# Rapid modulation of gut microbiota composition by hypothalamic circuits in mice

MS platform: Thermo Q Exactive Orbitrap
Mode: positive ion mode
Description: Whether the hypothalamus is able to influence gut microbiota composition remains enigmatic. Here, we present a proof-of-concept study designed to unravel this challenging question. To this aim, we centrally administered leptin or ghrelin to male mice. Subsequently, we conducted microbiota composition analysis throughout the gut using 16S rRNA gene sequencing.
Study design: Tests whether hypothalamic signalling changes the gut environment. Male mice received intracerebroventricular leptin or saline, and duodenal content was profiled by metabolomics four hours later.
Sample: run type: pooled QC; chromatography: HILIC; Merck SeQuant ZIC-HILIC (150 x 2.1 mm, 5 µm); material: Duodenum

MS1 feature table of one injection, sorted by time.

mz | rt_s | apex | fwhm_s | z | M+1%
137.054 | 274 | 6.9e5 | 13 | 1 | 11
650.321 | 274 | 5.4e5 | 19 | 1 | 45
154.072 | 274 | 5.3e5 | 19 | - | -
250.104 | 274 | 4.9e5 | 19 | - | -
137.037 | 274 | 4.4e5 | 16 | - | -
110.035 | 274 | 4.4e5 | 13 | - | -
175.002 | 274 | 3.3e5 | 13 | - | -
119.035 | 274 | 2.8e5 | 13 | - | -
342.300 | 274 | 2.7e5 | 22 | 1 | 25
636.342 | 274 | 2.4e5 | 19 | 1 | 35
174.103 | 274 | 2.0e5 | 19 | - | -
160.062 | 274 | 1.8e5 | 13 | - | -
634.325 | 274 | 1.4e5 | 16 | - | -
136.038 | 274 | 1.2e5 | 19 | - | -
158.100 | 274 | 1.2e5 | 16 | - | -
290.134 | 274 | 1.2e5 | 26 | - | -
68.270 | 274 | 1.1e5 | 13 | - | -
135.066 | 274 | 1.0e5 | 13 | - | -
182.103 | 274 | 1.0e5 | 16 | - | -
347.134 | 274 | 7.7e4 | 13 | - | -
406.295 | 274 | 7.4e4 | 26 | - | -
119.033 | 274 | 6.8e4 | 16 | - | -
170.075 | 274 | 6.8e4 | 19 | - | -
109.072 | 274 | 6.4e4 | 107 | - | -
295.066 | 274 | 5.7e4 | 13 | - | -
181.072 | 274 | 5.1e4 | 65 | - | -
184.133 | 274 | 5.0e4 | 23 | - | -
115.050 | 274 | 4.6e4 | 45 | - | -
71.060 | 274 | 4.4e4 | 205 | - | -
184.096 | 274 | 4.3e4 | 19 | - | -
210.124 | 274 | 3.8e4 | 19 | - | -
389.257 | 274 | 3.7e4 | 49 | - | -
73.076 | 274 | 3.7e4 | 42 | - | -
95.035 | 274 | 3.6e4 | 36 | - | -
100.076 | 278 | 1.4e6 | 16 | - | -
74.096 | 278 | 1.1e6 | 127 | 1 | 6
652.337 | 278 | 8.0e5 | 19 | 1 | 36
480.354 | 278 | 4.0e5 | 16 | 1 | 33
83.040 | 278 | 2.6e5 | 42 | - | -
120.056 | 278 | 2.2e5 | 350 | - | -
163.123 | 278 | 1.9e5 | 13 | - | -
79.990 | 278 | 1.7e5 | 75 | - | -
124.059 | 278 | 1.4e5 | 62 | - | -
324.289 | 278 | 9.8e4 | 19 | - | -
134.081 | 278 | 6.9e4 | 26 | - | -
195.149 | 278 | 6.2e4 | 19 | - | -
222.149 | 278 | 5.8e4 | 29 | - | -
128.143 | 278 | 4.7e4 | 84 | - | -
110.054 | 278 | 4.3e4 | 91 | - | -
440.352 | 278 | 4.3e4 | 19 | - | -
172.133 | 278 | 4.1e4 | 71 | - | -
99.055 | 278 | 3.3e4 | 124 | - | -
400.320 | 278 | 3.1e4 | 75 | - | -
272.100 | 281 | 7.6e5 | 13 | - | -
122.096 | 281 | 7.5e5 | 238 | - | -
104.071 | 281 | 6.1e5 | 87 | 1 | 7
160.170 | 281 | 6.0e5 | 16 | - | -
316.211 | 281 | 5.0e5 | 16 | 1 | 19
79.029 | 281 | 4.6e5 | 39 | - | -
430.367 | 281 | 2.4e5 | 16 | 1 | 31
387.223 | 281 | 2.3e5 | 19 | 1 | 21
150.058 | 281 | 2.1e5 | 140 | - | -
190.134 | 281 | 1.7e5 | 16 | - | -
331.095 | 281 | 1.0e5 | 26 | - | -
276.101 | 281 | 4.8e4 | 16 | - | -
513.266 | 281 | 4.2e4 | 16 | - | -
566.228 | 281 | 4.1e4 | 29 | - | -
182.154 | 284 | 4.5e5 | 23 | - | -
150.128 | 284 | 3.6e5 | 19 | - | -
183.092 | 284 | 2.2e5 | 23 | - | -
115.123 | 284 | 1.1e5 | 19 | - | -
432.209 | 284 | 5.3e4 | 20 | - | -
446.399 | 287 | 3.5e5 | 20 | 1 | 35
272.185 | 287 | 1.3e5 | 16 | - | -
150.077 | 287 | 1.0e5 | 45 | - | -
200.107 | 287 | 8.4e4 | 16 | - | -
148.036 | 287 | 5.2e4 | 13 | - | -
172.060 | 291 | 4.6e5 | 16 | - | -
340.125 | 291 | 3.0e5 | 16 | - | -
171.076 | 291 | 2.4e5 | 16 | - | -
211.069 | 291 | 1.5e5 | 16 | - | -
173.107 | 291 | 1.2e5 | 29 | - | -
147.076 | 291 | 1.0e5 | 26 | - | -
267.097 | 291 | 9.4e4 | 16 | - | -
589.351 | 291 | 7.0e4 | 20 | - | -
428.352 | 291 | 6.8e4 | 26 | - | -
76.076 | 291 | 5.9e4 | 75 | - | -
369.213 | 291 | 5.8e4 | 20 | - | -
182.081 | 291 | 5.3e4 | 36 | - | -
526.264 | 291 | 3.2e4 | 16 | - | -
661.317 | 291 | 3.0e4 | 13 | - | -
146.980 | 294 | 1.2e6 | 143 | - | -
160.133 | 294 | 7.2e5 | 16 | 1 | 8
220.100 | 294 | 3.6e5 | 16 | - | -
168.065 | 294 | 3.1e5 | 49 | - | -
390.321 | 294 | 2.3e5 | 20 | 1 | 19
141.113 | 294 | 1.8e5 | 55 | - | -
132.077 | 294 | 1.7e5 | 16 | - | -
123.085 | 294 | 1.3e5 | 55 | - | -
334.161 | 294 | 1.2e5 | 13 | - | -
